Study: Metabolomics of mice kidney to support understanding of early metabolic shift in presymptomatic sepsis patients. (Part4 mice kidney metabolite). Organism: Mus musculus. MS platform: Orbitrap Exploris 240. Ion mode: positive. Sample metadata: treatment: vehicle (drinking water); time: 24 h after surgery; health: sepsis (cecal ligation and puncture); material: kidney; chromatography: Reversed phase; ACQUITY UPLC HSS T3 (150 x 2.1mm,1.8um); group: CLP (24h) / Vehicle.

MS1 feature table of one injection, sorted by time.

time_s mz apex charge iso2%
368 601.331 1.2e6 2 -
368 261.145 8.4e5 - -
368 322.176 6.0e5 - -
368 574.329 5.5e5 - -
368 159.076 5.5e5 - -
368 520.336 4.5e5 - -
368 433.303 4.3e5 - -
368 146.118 2.8e6 - -
368 348.177 2.1e6 - -
368 223.108 2.0e6 - -
368 83.049 1.5e6 - -
368 312.153 1.1e6 - -
368 401.251 9.8e5 - -
368 158.081 9.5e5 - -
368 393.221 9.3e5 - -
368 551.773 8.1e5 - -
368 670.020 6.8e5 3 -
368 164.074 6.2e5 - -
368 225.121 5.9e5 - -
368 458.309 5.2e5 1 -
368 507.309 4.8e5 - -
368 408.235 4.3e5 - -
368 727.374 4.2e5 - -
368 313.186 3.7e5 - -
368 493.307 3.4e5 - -
368 570.308 3.4e5 - -
369 640.839 2.8e6 2 -
369 159.065 2.5e6 1 -
369 474.293 2.2e6 - -
369 314.181 2.0e6 - -
369 556.831 1.6e6 2 -
369 190.107 1.5e6 - -
369 276.134 1.4e6 - -
369 297.154 1.4e6 - -
369 557.294 1.2e6 - -
369 283.176 9.5e5 - -
369 172.097 9.4e5 - -
369 507.244 9.1e5 - -
369 132.102 8.9e5 - -
369 877.435 8.7e5 - -
369 414.236 8.2e5 3 -
369 212.089 7.9e5 - -
369 484.733 6.8e5 - -
369 656.378 4.9e5 - -
369 76.039 4.1e5 - -
369 247.129 4.1e5 - -
369 830.193 3.8e5 - -
369 508.795 3.6e5 - -
369 684.783 3.5e5 - -
370 262.119 2.2e6 - -
370 510.261 1.9e6 2 -
370 352.187 1.9e6 - -
370 602.333 1.7e6 2 -
370 387.296 1.5e6 - -
370 520.255 1.4e6 1 -
370 146.060 1.4e6 - -
370 227.079 1.3e6 - -
370 677.390 1.0e6 3 -
370 417.235 9.6e5 2 -
370 628.360 9.3e5 2 -
370 433.243 9.2e5 - -
370 698.731 8.9e5 3 -
370 374.169 8.5e5 - -
370 622.331 7.3e5 3 -
370 283.129 7.2e5 - -
370 245.092 7.0e5 - -
370 508.276 6.2e5 - -
370 72.081 5.9e5 - -
370 581.839 5.7e5 2 -
370 400.201 5.5e5 - -
370 661.337 5.3e5 - -
370 508.544 5.2e5 - -
370 159.092 4.7e5 - -
370 331.198 4.7e5 - -
370 288.192 3.8e5 - -
370 305.022 3.8e5 - -
370 324.190 3.5e5 - -
370 527.780 2.2e6 2 -
370 368.229 1.7e6 1 -
370 644.336 1.3e6 - -
370 671.350 1.1e6 1 -
370 554.797 8.9e5 2 -
370 373.245 8.3e5 - -
370 535.796 8.1e5 2 -
370 130.086 8.0e5 - -
370 487.324 7.1e5 - -
370 250.111 6.8e5 - -
370 241.658 5.9e5 - -
370 328.732 5.7e5 2 -
370 477.329 5.1e5 - -
370 482.309 5.0e5 - -
370 563.623 4.1e5 3 -
370 251.137 3.7e5 - -
370 129.055 3.6e5 - -
371 575.768 1.3e6 2 -
371 827.407 9.5e5 3 -
371 336.179 8.8e5 2 -
371 269.147 8.7e5 - -
371 574.617 7.1e5 3 -
371 425.917 5.2e5 - -
